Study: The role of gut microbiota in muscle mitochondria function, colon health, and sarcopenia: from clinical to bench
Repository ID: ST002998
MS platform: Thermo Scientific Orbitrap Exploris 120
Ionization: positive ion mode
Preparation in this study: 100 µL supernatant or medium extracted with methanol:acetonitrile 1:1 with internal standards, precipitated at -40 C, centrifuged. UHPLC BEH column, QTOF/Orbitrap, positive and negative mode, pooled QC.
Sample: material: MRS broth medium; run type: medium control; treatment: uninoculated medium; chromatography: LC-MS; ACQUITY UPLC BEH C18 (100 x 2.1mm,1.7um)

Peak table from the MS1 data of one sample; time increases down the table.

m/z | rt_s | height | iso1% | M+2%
872.4 | 273 | 6.4e5 | - | -
941.0 | 273 | 6.3e5 | 56 | -
572.3 | 273 | 6.2e5 | - | -
625.8 | 273 | 5.9e5 | - | -
658.8 | 273 | 4.6e6 | 31 | -
659.3 | 273 | 3.3e6 | 16 | -
816.9 | 273 | 9.9e5 | - | -
638.8 | 273 | 9.7e5 | - | -
605.0 | 273 | 8.1e5 | - | -
301.2 | 273 | 7.8e5 | - | -
591.3 | 273 | 6.6e5 | - | -
700.8 | 273 | 6.1e5 | - | -
499.7 | 274 | 3.2e6 | 14 | -
507.0 | 274 | 2.7e6 | - | -
476.2 | 274 | 2.3e6 | 19 | -
423.2 | 274 | 2.2e6 | - | -
447.0 | 274 | 2.1e6 | - | -
790.4 | 274 | 2.0e6 | 36 | -
500.2 | 274 | 1.3e6 | - | -
526.3 | 274 | 1.3e6 | 29 | -
431.0 | 274 | 1.0e6 | - | -
718.3 | 274 | 9.3e5 | - | -
140.0 | 274 | 9.3e5 | - | -
290.1 | 274 | 6.9e5 | - | -
544.9 | 274 | 6.6e5 | - | -
533.3 | 275 | 7.8e6 | - | -
845.4 | 275 | 1.1e6 | 49 | -
602.8 | 275 | 1.1e6 | 39 | -
570.3 | 275 | 1.0e6 | - | -
499.2 | 275 | 1.0e6 | - | -
831.4 | 275 | 9.0e5 | 67 | -
845.9 | 275 | 8.5e5 | - | -
285.7 | 275 | 8.2e5 | - | -
691.3 | 275 | 7.6e5 | - | -
603.3 | 275 | 6.6e5 | - | -
897.4 | 275 | 5.4e5 | - | -
634.8 | 275 | 7.9e6 | 12 | -
783.4 | 275 | 3.8e6 | 39 | 10
392.2 | 275 | 3.7e6 | - | -
613.8 | 275 | 3.1e6 | 19 | -
498.7 | 275 | 2.5e6 | - | -
630.8 | 275 | 2.5e6 | 32 | -
436.2 | 275 | 2.0e6 | - | -
314.7 | 275 | 2.0e6 | - | -
614.3 | 275 | 1.9e6 | 24 | -
631.3 | 275 | 1.6e6 | - | -
669.3 | 275 | 1.5e6 | 32 | -
628.3 | 275 | 1.5e6 | - | -
392.7 | 275 | 1.4e6 | - | -
448.2 | 275 | 1.1e6 | - | -
736.3 | 275 | 9.0e5 | - | -
669.8 | 275 | 8.7e5 | - | -
809.4 | 275 | 7.1e5 | 75 | -
558.7 | 275 | 6.6e5 | - | -
315.2 | 275 | 5.6e5 | - | -
362.7 | 275 | 5.5e5 | - | -
817.4 | 275 | 5.3e5 | 51 | -
426.7 | 276 | 8.0e6 | 11 | -
903.4 | 276 | 7.1e6 | 49 | 7
903.9 | 276 | 6.3e6 | 17 | -
184.1 | 276 | 4.7e6 | - | -
427.2 | 276 | 3.6e6 | - | -
532.3 | 276 | 3.1e6 | - | -
547.8 | 276 | 1.1e6 | - | -
914.4 | 276 | 1.0e6 | 59 | -
306.2 | 276 | 1.0e6 | - | -
852.4 | 276 | 1.0e6 | - | -
750.3 | 276 | 9.6e5 | - | -
806.3 | 276 | 9.3e5 | 46 | -
315.7 | 276 | 8.8e5 | - | -
505.7 | 276 | 8.6e5 | 33 | -
913.4 | 276 | 7.5e5 | - | -
540.8 | 276 | 6.7e5 | - | -
548.3 | 276 | 6.0e5 | - | -
824.9 | 276 | 5.3e5 | - | -
453.2 | 276 | 5.2e5 | - | -
472.7 | 277 | 1.2e6 | - | -
914.9 | 277 | 1.1e6 | - | -
824.4 | 277 | 7.4e5 | 66 | -
821.9 | 277 | 6.2e5 | 68 | -
822.4 | 277 | 6.2e5 | - | -
870.4 | 277 | 5.7e5 | - | -
419.2 | 277 | 5.1e6 | - | -
472.2 | 277 | 2.3e6 | - | -
704.3 | 277 | 2.2e6 | 48 | 19
731.8 | 277 | 1.6e6 | 33 | -
943.4 | 277 | 1.6e6 | 49 | -
742.9 | 277 | 1.2e6 | - | -
743.4 | 277 | 1.2e6 | - | -
785.8 | 277 | 1.1e6 | 43 | -
837.4 | 277 | 1.1e6 | - | -
732.3 | 277 | 1.1e6 | - | -
646.3 | 277 | 1.0e6 | - | -
786.3 | 277 | 9.9e5 | - | -
836.4 | 277 | 8.7e5 | - | -
836.9 | 277 | 8.5e5 | 42 | -
600.3 | 277 | 8.2e5 | 33 | -
646.8 | 277 | 6.5e5 | - | -
492.2 | 277 | 6.3e5 | - | -
911.4 | 278 | 6.9e6 | 47 | -
911.9 | 278 | 6.3e6 | 22 | -
840.9 | 278 | 2.7e6 | 51 | -
919.9 | 278 | 2.6e6 | 46 | -
841.4 | 278 | 2.4e6 | 22 | -
675.3 | 278 | 2.3e6 | 38 | -
451.7 | 278 | 2.2e6 | - | -
920.4 | 278 | 2.2e6 | 34 | -
675.8 | 278 | 1.8e6 | 24 | -
718.8 | 278 | 1.6e6 | 32 | 12
922.9 | 278 | 1.5e6 | 23 | -
922.4 | 278 | 1.3e6 | - | -
266.2 | 278 | 1.2e6 | - | -
719.3 | 278 | 1.1e6 | 43 | -
471.2 | 278 | 1.0e6 | - | -
452.2 | 278 | 1.0e6 | - | -
517.2 | 278 | 9.5e5 | - | -
943.1 | 278 | 7.4e5 | - | -
693.3 | 278 | 6.1e5 | 27 | -
363.2 | 278 | 5.4e5 | - | -
693.8 | 278 | 5.4e5 | - | -
448.8 | 278 | 5.2e5 | - | -
657.3 | 279 | 4.0e6 | 30 | -
683.8 | 279 | 2.3e6 | 23 | -
473.2 | 279 | 1.8e6 | - | -
333.2 | 279 | 1.7e6 | 22 | -
684.3 | 279 | 1.5e6 | - | -
750.8 | 279 | 1.4e6 | 66 | -
579.8 | 279 | 1.0e6 | - | -
513.7 | 279 | 7.1e5 | - | -
580.3 | 279 | 6.0e5 | - | -
879.4 | 279 | 2.4e6 | - | -
507.7 | 279 | 2.2e6 | 33 | -
878.9 | 279 | 2.2e6 | 59 | -
751.4 | 279 | 1.7e6 | 17 | -
508.3 | 279 | 1.2e6 | - | -
847.9 | 279 | 9.3e5 | 53 | -
848.4 | 279 | 9.0e5 | - | -
756.8 | 279 | 8.5e5 | - | -
1026.5 | 279 | 8.3e5 | 67 | 25
473.7 | 279 | 7.7e5 | - | -
1027.0 | 279 | 7.6e5 | - | -
1014.5 | 279 | 7.4e5 | 60 | -
477.3 | 279 | 6.5e5 | - | -
812.9 | 279 | 5.5e5 | - | -
945.5 | 280 | 2.5e6 | 45 | 16
613.3 | 280 | 1.3e6 | - | -
756.3 | 280 | 9.6e5 | 36 | -
813.7 | 280 | 6.9e5 | 37 | -
814.1 | 280 | 6.8e5 | - | -
590.3 | 281 | 5.9e6 | - | -
483.2 | 281 | 5.5e6 | 14 | -
819.4 | 281 | 3.0e6 | 8 | 15
303.2 | 281 | 2.9e6 | 17 | -
411.2 | 281 | 2.9e6 | - | -
483.7 | 281 | 2.6e6 | - | -
436.2 | 281 | 2.4e6 | 15 | -
203.1 | 281 | 1.9e6 | - | -
791.4 | 281 | 1.9e6 | 36 | -
950.9 | 281 | 1.6e6 | 56 | 16
951.4 | 281 | 1.5e6 | 36 | 24
1054.0 | 281 | 1.5e6 | 27 | -
686.7 | 281 | 1.2e6 | 29 | -
436.7 | 281 | 1.2e6 | - | -
1053.5 | 281 | 1.2e6 | 73 | -
411.7 | 281 | 1.1e6 | - | -
687.0 | 281 | 1.0e6 | - | -
456.2 | 281 | 1.0e6 | - | -
691.8 | 281 | 9.9e5 | 30 | -
692.3 | 281 | 8.8e5 | - | -
872.4 | 281 | 8.6e5 | 73 | 19
1108.5 | 281 | 7.6e5 | - | -
1022.5 | 281 | 7.2e5 | 40 | -
687.3 | 281 | 7.1e5 | - | -
727.3 | 281 | 6.9e5 | - | -
871.4 | 281 | 6.3e5 | - | -
871.8 | 281 | 6.1e5 | 69 | -
872.9 | 281 | 6.1e5 | 61 | -
1108.0 | 281 | 5.9e5 | 89 | -
959.9 | 281 | 5.8e5 | 48 | -
965.5 | 281 | 5.5e5 | - | -
856.4 | 281 | 5.2e5 | 80 | -
960.4 | 281 | 5.2e5 | - | -
994.5 | 281 | 2.7e6 | - | -
994.8 | 281 | 2.3e6 | - | -
994.2 | 281 | 1.9e6 | 72 | -
819.1 | 281 | 1.9e6 | 45 | -
819.7 | 281 | 1.6e6 | - | -
791.9 | 281 | 1.4e6 | - | -
1103.5 | 281 | 9.6e5 | 58 | 18
1104.0 | 281 | 9.4e5 | - | -
1048.5 | 281 | 7.1e5 | - | -
1048.8 | 281 | 5.5e5 | - | -
880.4 | 282 | 4.8e6 | 52 | -
880.9 | 282 | 4.6e6 | 24 | -
564.3 | 282 | 2.6e6 | 17 | -
564.8 | 282 | 1.1e6 | - | -
852.9 | 282 | 8.9e5 | 50 | -
824.7 | 282 | 5.7e5 | - | -
823.4 | 283 | 3.6e6 | 42 | -
823.9 | 283 | 3.3e6 | 21 | -
